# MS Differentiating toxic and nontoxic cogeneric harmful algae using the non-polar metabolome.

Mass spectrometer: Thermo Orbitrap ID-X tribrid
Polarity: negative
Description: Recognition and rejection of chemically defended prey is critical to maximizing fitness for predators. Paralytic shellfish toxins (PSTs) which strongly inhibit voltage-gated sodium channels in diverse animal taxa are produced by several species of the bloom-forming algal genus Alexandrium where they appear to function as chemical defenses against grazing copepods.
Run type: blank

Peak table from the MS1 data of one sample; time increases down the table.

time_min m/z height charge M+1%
7.70 545.026 4.0e4 - -
7.71 331.002 5.0e4 - -
7.71 843.027 4.1e4 - -
7.73 356.998 5.1e4 - -
7.73 845.043 4.1e4 - -
7.74 245.002 5.3e4 - -
7.74 297.017 4.9e4 - -
7.74 803.034 4.1e4 - -
7.74 547.059 4.0e4 - -
7.76 351.008 5.9e4 - -
7.77 401.005 6.1e4 - -
7.77 609.017 4.1e4 - -
7.78 173.435 6.4e4 - -
7.78 711.064 4.9e4 - -
7.78 543.027 4.1e4 - -
7.78 240.991 4.0e4 - -
7.79 368.998 9.7e4 - -
7.79 295.001 5.9e4 - -
7.79 339.008 5.8e4 - -
7.79 319.001 5.4e4 - -
7.79 681.036 5.1e4 - -
7.79 585.017 5.0e4 - -
7.83 331.002 5.8e4 - -
7.83 159.975 5.8e4 - -
7.83 625.049 4.5e4 - -
7.84 218.989 7.2e4 - -
7.84 840.790 5.0e4 - -
7.84 707.052 4.6e4 - -
7.84 495.009 4.6e4 - -
7.84 659.014 4.6e4 - -
7.84 234.984 4.4e4 - -
7.84 689.062 4.1e4 - -
7.85 319.000 4.2e4 - -
7.86 860.848 9.6e4 - -
7.86 312.992 6.6e4 - -
7.86 298.996 5.7e4 - -
7.86 433.048 5.6e4 - -
7.86 497.005 5.2e4 - -
7.86 691.021 4.2e4 - -
7.86 535.022 4.2e4 - -
7.86 659.051 4.1e4 - -
7.86 595.001 4.0e4 - -
7.86 706.812 5.1e4 - -
7.86 485.024 5.1e4 - -
7.86 281.006 4.6e4 - -
7.86 363.008 4.2e4 - -
7.87 351.008 5.3e4 - -
7.88 406.996 5.1e4 - -
7.88 625.029 4.7e4 - -
7.89 383.014 6.3e4 - -
7.89 356.998 6.1e4 - -
7.89 336.993 5.7e4 - -
7.89 334.993 4.9e4 - -
7.90 368.999 5.9e4 - -
7.90 575.015 4.4e4 - -
7.90 324.990 4.2e4 - -
7.91 262.995 5.4e4 - -
7.91 331.002 4.7e4 - -
7.91 789.055 4.3e4 - -
7.92 339.008 5.8e4 - -
7.92 295.001 4.1e4 - -
7.93 751.020 5.0e4 - -
7.94 638.824 4.6e4 - -
7.94 775.040 4.3e4 - -
7.94 279.007 4.2e4 - -
7.95 383.014 5.7e4 - -
7.95 539.016 4.5e4 - -
7.98 337.009 4.2e4 - -
7.99 928.835 7.4e4 - -
7.99 262.994 5.5e4 - -
7.99 655.039 4.1e4 - -
8.00 295.001 5.4e4 - -
8.00 513.036 5.1e4 - -
8.01 264.992 4.1e4 - -
8.02 256.986 6.0e4 - -
8.02 630.885 4.6e4 - -
8.03 595.002 4.4e4 - -
8.05 697.011 5.1e4 - -
8.05 262.995 5.1e4 - -
8.05 847.039 4.2e4 - -
8.07 329.003 4.8e4 - -
8.07 265.011 4.7e4 - -
8.07 331.002 4.5e4 - -
8.07 380.999 4.4e4 - -
8.07 287.013 4.4e4 - -
8.07 541.031 4.4e4 - -
8.09 667.020 4.8e4 - -
8.09 797.042 4.6e4 - -
8.09 609.017 4.4e4 - -
8.09 368.979 4.2e4 - -
8.11 356.998 6.6e4 - -
8.11 637.010 5.7e4 - -
8.11 252.991 4.5e4 - -
8.11 657.055 4.1e4 - -
8.12 283.001 8.4e4 - -
8.12 850.819 8.0e4 - -
8.12 254.987 6.7e4 - -
8.12 772.802 5.7e4 - -
8.12 362.988 5.2e4 - -
8.12 719.014 4.3e4 - -
8.12 657.888 4.2e4 - -
8.12 218.989 9.2e4 - -
8.12 636.827 9.0e4 - -
8.12 463.003 6.0e4 - -
8.12 713.023 5.7e4 - -
8.12 351.008 5.6e4 - -
8.12 825.037 5.2e4 - -
8.12 502.850 4.6e4 - -
8.12 709.048 4.5e4 - -
8.12 629.060 4.4e4 - -
8.12 791.052 4.0e4 - -
8.13 226.995 1.1e5 - -
8.13 514.894 7.2e4 - -
8.13 197.963 7.2e4 - -
8.13 523.002 6.9e4 - -
8.13 401.005 6.3e4 - -
8.13 567.007 5.9e4 - -
8.13 333.018 5.5e4 - -
8.13 398.990 5.0e4 - -
8.13 296.890 4.9e4 - -
8.13 759.045 4.9e4 - -
8.13 479.034 4.9e4 - -
8.13 785.043 4.8e4 - -
8.13 502.995 4.6e4 - -
8.13 280.967 4.5e4 - -
8.13 773.061 4.4e4 - -
8.13 458.989 4.3e4 - -
8.13 631.020 4.2e4 - -
8.13 463.039 4.0e4 - -
8.14 446.906 8.5e4 - -
8.14 376.903 7.6e4 - -
8.14 683.032 7.0e4 - -
8.14 418.996 6.5e4 - -
8.14 429.037 5.1e4 - -
8.14 362.969 5.1e4 - -
8.14 545.043 4.7e4 - -
8.14 363.007 4.7e4 - -
8.14 434.862 4.6e4 - -
8.14 591.027 4.5e4 - -
8.14 508.986 4.2e4 - -
8.14 665.005 4.0e4 - -
8.15 453.927 6.9e4 - -
8.15 257.052 6.8e4 - -
8.15 339.008 6.5e4 - -
8.15 413.092 5.3e4 - -
8.15 364.877 4.6e4 - -
8.15 793.031 4.5e4 - -
8.15 593.082 4.2e4 - -
8.16 378.918 9.3e4 - -
8.16 308.916 7.0e4 - -
8.16 383.014 6.8e4 - -
8.16 405.071 6.7e4 - -
8.16 351.008 6.6e4 - -
8.16 396.891 5.7e4 - -
8.16 559.020 5.1e4 - -
8.16 511.041 4.5e4 - -
8.16 829.048 4.0e4 - -
8.17 376.985 7.0e4 - -
8.17 341.145 7.0e4 - -
8.17 479.091 6.0e4 - -
8.17 240.929 5.3e4 - -
8.17 242.944 5.1e4 - -
8.17 327.007 5.1e4 - -
8.17 535.002 4.2e4 - -
8.18 519.027 1.0e5 - -
8.18 344.979 7.3e4 - -
8.18 209.004 6.6e4 - -
8.18 312.973 5.3e4 - -
8.18 593.042 5.0e4 - -
8.18 515.052 4.7e4 - -
8.18 319.038 4.5e4 - -
8.19 397.889 1.2e5 - -
8.19 444.891 8.6e4 - -
8.19 394.976 6.5e4 - -
8.19 421.011 5.6e4 - -
8.19 468.897 5.5e4 - -
8.19 330.963 5.3e4 - -
8.19 641.024 5.1e4 - -
8.19 593.023 4.6e4 - -
8.19 470.989 4.4e4 - -
8.19 627.045 4.2e4 - -
8.19 751.058 4.1e4 - -
8.20 531.027 6.2e4 - -
8.20 306.999 5.8e4 - -
8.20 521.915 5.8e4 - -
8.20 232.985 4.8e4 - -
8.20 245.005 4.4e4 - -
8.20 777.036 4.3e4 - -
8.20 723.027 4.2e4 - -
8.21 512.879 7.9e4 - -
8.21 348.992 5.6e4 - -
8.21 379.020 5.0e4 - -
8.21 681.016 4.7e4 - -
8.21 297.017 4.7e4 - -
8.21 324.992 4.1e4 - -
8.21 207.051 4.1e4 - -
8.22 368.999 9.0e4 - -
8.22 679.020 6.3e4 - -
8.22 401.042 4.8e4 - -
8.22 657.888 4.5e4 - -
8.22 406.996 4.3e4 - -
8.22 536.885 4.2e4 - -
8.22 403.021 4.0e4 - -
8.24 630.885 5.1e4 - -
8.24 645.035 5.0e4 - -
8.24 784.828 5.0e4 - -
8.24 787.040 4.1e4 - -
8.25 547.059 5.1e4 - -
8.25 509.025 5.1e4 - -
8.25 295.001 4.8e4 - -
8.25 643.059 4.5e4 - -
8.25 785.043 4.2e4 - -
8.25 346.993 4.2e4 - -
8.25 821.062 4.2e4 - -
8.25 479.014 5.0e4 - -
8.25 761.061 4.6e4 - -
8.25 411.026 4.4e4 - -
8.25 711.064 4.2e4 - -
8.25 572.997 4.1e4 - -
8.26 296.997 5.3e4 - -
8.26 579.007 4.7e4 - -
8.26 815.033 4.5e4 - -
8.26 659.051 4.3e4 - -
8.26 847.039 4.2e4 - -
8.27 353.004 8.7e4 - -
8.27 223.000 5.1e4 - -
8.27 525.036 4.0e4 - -
8.28 351.008 6.3e4 - -
8.28 401.005 5.9e4 - -
8.28 319.002 5.8e4 - -
8.28 513.000 4.8e4 - -
8.28 321.018 4.2e4 - -
8.29 331.002 5.7e4 - -
8.31 356.998 6.4e4 - -
8.31 623.033 5.2e4 - -
8.31 392.999 4.5e4 - -
8.32 513.036 4.7e4 - -
8.32 189.008 4.1e4 - -
8.33 173.436 6.1e4 - -
8.33 663.026 4.6e4 - -
8.33 331.002 4.5e4 - -
8.35 698.873 4.3e4 - -
8.36 194.989 7.8e4 - -
8.36 797.042 4.4e4 - -
8.37 795.026 4.0e4 - -
8.38 755.033 4.4e4 - -
8.38 599.033 4.3e4 - -
8.38 356.998 6.4e4 - -
8.38 333.017 4.8e4 - -
8.38 272.998 4.2e4 - -
8.38 354.983 4.1e4 - -
8.40 307.002 4.8e4 - -
8.40 757.049 4.6e4 - -
8.40 499.004 4.4e4 - -
8.40 908.778 4.2e4 - -
8.41 351.008 7.8e4 - -
8.42 348.992 4.7e4 - -
8.42 252.991 4.6e4 - -
8.43 399.006 4.7e4 - -
8.43 409.010 4.1e4 - -
8.44 303.007 6.6e4 - -
8.44 356.998 5.6e4 - -
8.44 331.002 4.9e4 - -
8.45 238.995 8.8e4 - -
8.45 173.435 7.5e4 - -
8.45 336.993 5.7e4 - -
8.45 262.995 5.4e4 - -
8.45 597.054 5.0e4 - -
8.45 577.031 4.9e4 - -
8.45 502.995 4.1e4 - -
8.45 521.006 4.0e4 - -
8.46 860.848 1.1e5 - -
8.46 418.996 6.4e4 - -
8.46 319.001 5.1e4 - -
8.46 723.027 4.5e4 - -
8.47 453.018 4.8e4 - -
8.48 928.835 6.4e4 - -
8.48 388.985 4.7e4 - -
8.48 383.014 4.7e4 - -
8.48 631.020 4.4e4 - -
8.50 339.008 6.1e4 - -
8.50 840.790 6.0e4 - -
8.50 706.812 5.2e4 - -
8.50 567.026 4.9e4 - -
8.50 595.001 4.6e4 - -
8.50 469.914 4.1e4 - -
8.51 761.024 4.4e4 - -
8.51 497.005 4.0e4 - -
8.52 316.986 6.0e4 - -
8.52 751.020 4.7e4 - -
8.52 793.067 4.7e4 - -
8.52 262.995 4.5e4 - -
8.52 735.046 4.3e4 - -
8.53 577.011 5.0e4 - -
8.53 777.036 4.8e4 - -
8.54 194.989 7.4e4 - -
8.54 351.008 6.1e4 - -
8.54 495.009 5.1e4 - -
8.54 267.007 4.4e4 - -
8.54 807.046 4.2e4 - -
8.55 413.005 5.9e4 - -
8.55 509.025 4.3e4 - -
8.55 743.070 4.0e4 - -
8.56 727.039 4.8e4 - -
8.57 657.888 4.4e4 - -
8.58 480.993 4.0e4 - -
8.61 641.024 5.0e4 - -
8.61 212.998 4.3e4 - -
8.61 277.011 4.2e4 - -
8.62 1466.974 5.1e4 - -
8.62 262.994 4.6e4 - -
8.62 986.794 4.2e4 - -
8.62 839.052 4.0e4 - -
8.63 356.998 6.5e4 - -
8.63 529.011 5.6e4 - -
8.63 383.014 4.4e4 - -
8.63 775.040 4.3e4 - -
8.63 346.993 4.2e4 - -
8.64 580.865 8.8e4 - -
8.64 305.003 6.2e4 - -
8.64 327.007 4.5e4 - -
8.64 463.023 4.0e4 - -
8.64 226.995 8.4e4 - -
8.64 262.995 5.6e4 - -
8.64 333.018 5.1e4 - -
8.64 348.992 4.9e4 - -
8.64 659.051 4.4e4 - -
8.65 351.008 7.8e4 - -
8.65 439.002 4.8e4 - -
8.65 645.035 4.4e4 - -
8.66 482.989 4.3e4 - -
8.66 212.997 4.2e4 - -
8.67 296.997 4.1e4 - -
8.68 194.989 7.2e4 - -
8.68 356.998 6.0e4 - -
8.68 561.016 4.2e4 - -
8.69 623.113 4.6e4 - -
8.70 611.095 4.3e4 - -
8.70 675.026 4.1e4 - -
8.71 173.436 6.6e4 - -
8.71 159.975 5.7e4 - -
8.72 319.002 4.9e4 - -
8.72 212.998 4.9e4 - -
8.72 1566.968 4.3e4 - -
8.73 339.008 7.5e4 - -
8.73 1366.980 4.4e4 - -
8.73 595.038 4.0e4 - -
8.74 281.006 4.1e4 - -
8.75 356.998 5.0e4 - -
8.75 545.006 4.1e4 - -
8.76 295.001 6.3e4 - -
8.76 645.035 4.6e4 - -
8.77 308.916 4.0e4 - -
8.77 319.001 4.7e4 - -
8.77 537.902 4.4e4 - -
8.77 698.873 4.1e4 - -
8.78 648.853 7.3e4 - -
8.78 401.005 6.6e4 - -
8.78 589.901 6.3e4 - -
8.78 429.017 5.9e4 - -
8.78 575.052 4.5e4 - -
8.79 300.992 1.0e5 - -
8.79 356.998 6.4e4 - -
8.79 339.007 5.6e4 - -
8.79 383.014 5.2e4 - -
8.79 292.984 4.5e4 - -
8.79 368.979 4.4e4 - -
8.80 479.034 5.0e4 - -
8.80 344.997 5.0e4 - -
8.80 659.014 4.3e4 - -
8.80 739.059 4.0e4 - -
8.81 294.982 4.6e4 - -
8.82 351.008 6.0e4 - -
8.83 298.996 4.6e4 - -
8.83 579.007 4.5e4 - -
8.83 307.002 4.4e4 - -
8.83 535.002 4.3e4 - -
8.84 918.807 7.2e4 - -
8.85 348.992 4.9e4 - -
8.85 509.025 4.5e4 - -
8.85 689.061 4.1e4 - -
8.87 673.030 5.5e4 - -
8.87 745.030 4.2e4 - -
8.87 707.052 4.2e4 - -
8.88 671.090 4.2e4 - -
8.89 615.008 4.8e4 - -
8.90 420.992 4.6e4 - -
8.90 327.007 4.3e4 - -
8.90 367.002 4.1e4 - -
8.90 721.031 4.0e4 - -
8.90 250.995 1.0e5 - -
8.90 716.841 6.7e4 - -
8.90 638.824 6.4e4 - -
8.90 453.927 5.6e4 - -
8.90 751.020 4.8e4 - -
8.90 281.006 4.2e4 - -
8.91 194.989 7.4e4 - -
8.91 262.995 6.4e4 - -
8.91 336.992 6.2e4 - -
8.91 582.880 5.7e4 - -
